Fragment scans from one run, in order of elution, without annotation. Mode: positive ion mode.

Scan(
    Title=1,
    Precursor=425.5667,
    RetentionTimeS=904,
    mz=np.array([167.9652,171.1237,211.0000,215.0186,239.0757,255.1428,283.0858,301.0755,309.2410,338.1970,342.1781,357.0475,365.1598,378.0845,379.2014,382.3184,406.2828,406.7018,407.2672,408.2650,408.4235,409.2458]),
    int=np.array([10,11,11,16,31,10,11,27,10,18,11,16,46,13,34,22,44,13,100,73,12,25])
)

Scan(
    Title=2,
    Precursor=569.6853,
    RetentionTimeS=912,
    mz=np.array([213.0437,255.1395,256.1325,271.1049,273.0721,312.2883,313.1483,314.1728,327.1759,371.1559,457.0989,458.1104,496.3174,511.1151,513.2084,514.2327,515.0552,535.4092,550.4371,551.3658,552.2966,553.4277]),
    int=np.array([4,45,5,18,3,27,100,24,4,6,6,4,3,4,8,4,3,3,5,5,4,8])
)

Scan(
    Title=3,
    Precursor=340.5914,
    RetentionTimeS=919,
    mz=np.array([102.0966,107.1363,111.0540,114.1375,116.1288,125.0886,130.1483,144.0947,155.1160,172.0887,191.1219,200.1908,214.1694,215.2630,228.1754,242.1869,256.2835,265.2169,270.2536,271.3344,284.2505,298.3223]),
    int=np.array([100,28,57,14,54,26,21,31,13,18,14,55,56,22,56,93,62,14,48,19,35,24])
)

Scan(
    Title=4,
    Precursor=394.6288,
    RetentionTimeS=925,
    mz=np.array([119.0207,133.0634,134.0913,134.9108,135.1369,170.0238,211.0975,252.0755,282.0818,282.3095,283.1445,308.1771,309.2097,322.2269,323.1852,324.2223,325.1472,336.2229]),
    int=np.array([2,3,100,3,10,1,1,6,3,4,4,5,1,30,50,10,1,2])
)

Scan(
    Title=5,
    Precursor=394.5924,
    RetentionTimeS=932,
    mz=np.array([134.0947,199.0823,211.1303,215.1664,227.1190,241.1580,251.1528,253.1142,267.1992,268.1561,269.1431,270.1313,281.2016,283.1535,309.1871,322.2497,323.2609,324.2950,335.2390,336.2360,337.1904,375.3255]),
    int=np.array([67,8,10,3,4,4,10,4,17,100,43,5,4,4,8,18,28,4,12,5,4,3])
)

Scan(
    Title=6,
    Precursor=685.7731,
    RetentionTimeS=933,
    mz=np.array([299.1157,401.1438,402.1013,408.3033,420.0531,447.0219,461.2726,501.8360,555.3653,585.2636,603.3037,614.2717,616.3033,629.3029,637.5223,639.8675,640.3177,653.3087,654.3354,667.2266,667.5022,683.3867]),
    int=np.array([27,48,30,45,81,39,29,30,30,61,27,56,29,26,27,65,48,30,40,33,100,72])
)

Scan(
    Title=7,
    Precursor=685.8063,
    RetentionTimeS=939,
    mz=np.array([208.9594,272.8344,357.9281,371.1470,372.3029,403.2291,405.2352,407.2097,429.3972,447.2108,517.1544,523.8342,549.0852,581.5533,612.4595,625.2545,638.4594,639.3605,651.2428,655.3365,666.4230,667.2726]),
    int=np.array([60,21,23,19,20,100,34,34,21,45,21,51,21,21,19,27,75,31,41,20,34,21])
)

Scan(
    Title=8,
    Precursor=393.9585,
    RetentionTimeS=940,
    mz=np.array([134.1193,135.1049,211.0975,251.1376,252.1759,267.1721,268.1404,269.1482,282.1470,283.2243,291.1647,308.1904,309.2128,311.1788,322.2391,323.2178,324.2018,335.2060,336.2445,337.2051,375.1920,377.2398]),
    int=np.array([100,8,6,6,5,10,45,12,11,4,4,5,5,3,41,38,5,6,10,4,5,7])
)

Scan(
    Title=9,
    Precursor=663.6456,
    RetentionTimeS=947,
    mz=np.array([336.1474,405.2680,407.2148,481.1637,489.3806,495.2458,496.2540,543.3829,544.3747,549.2621,551.2814,552.2881,553.2812,607.2861,607.7212,608.2816,608.5964,609.2177,643.4299,646.3640,647.3871,661.4179]),
    int=np.array([3,4,2,2,10,27,17,6,2,6,91,34,4,100,2,30,2,3,2,2,3,7])
)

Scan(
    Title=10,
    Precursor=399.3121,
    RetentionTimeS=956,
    mz=np.array([147.1376,159.0793,164.0795,189.0844,199.0804,217.1487,229.0842,249.9942,256.1638,283.2369,299.1104,311.2681,313.1807,327.3175,330.8605,341.2164,352.1746,355.1190,379.1426,379.3303,380.1122,381.1894]),
    int=np.array([27,12,18,10,27,22,16,11,14,17,100,29,12,15,11,13,15,11,22,12,12,15])
)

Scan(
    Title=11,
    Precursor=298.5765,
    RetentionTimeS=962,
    mz=np.array([109.0173,161.0218,184.1779,188.9591,196.0214,208.2354,252.9554,254.1207,256.2476,268.1781,270.1179,270.2812,279.2091,283.2409]),
    int=np.array([6,28,87,33,60,8,11,67,100,49,52,6,31,66])
)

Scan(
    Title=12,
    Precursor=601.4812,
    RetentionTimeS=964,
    mz=np.array([319.1709,331.2835,349.1890,350.2228,361.2480,375.1259,415.2043,416.2054,433.2586,459.3091,483.2905,484.2321,487.2841,545.4590,555.3337,557.2971,582.3137,583.2324,583.4161,584.4851,585.3859,599.3975]),
    int=np.array([4,3,42,9,3,3,7,3,4,10,3,3,3,6,4,4,5,13,4,4,3,100])
)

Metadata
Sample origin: Fungi
MS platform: amaZon X
Preparation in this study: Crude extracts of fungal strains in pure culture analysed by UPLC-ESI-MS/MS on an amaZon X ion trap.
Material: crude extract of pure fungal culture
Method: UPLC-ESI-MS/MS, amaZon X
Setting: root endosphere isolate
Study: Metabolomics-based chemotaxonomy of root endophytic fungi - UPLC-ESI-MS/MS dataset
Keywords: Endophytes, Fungi
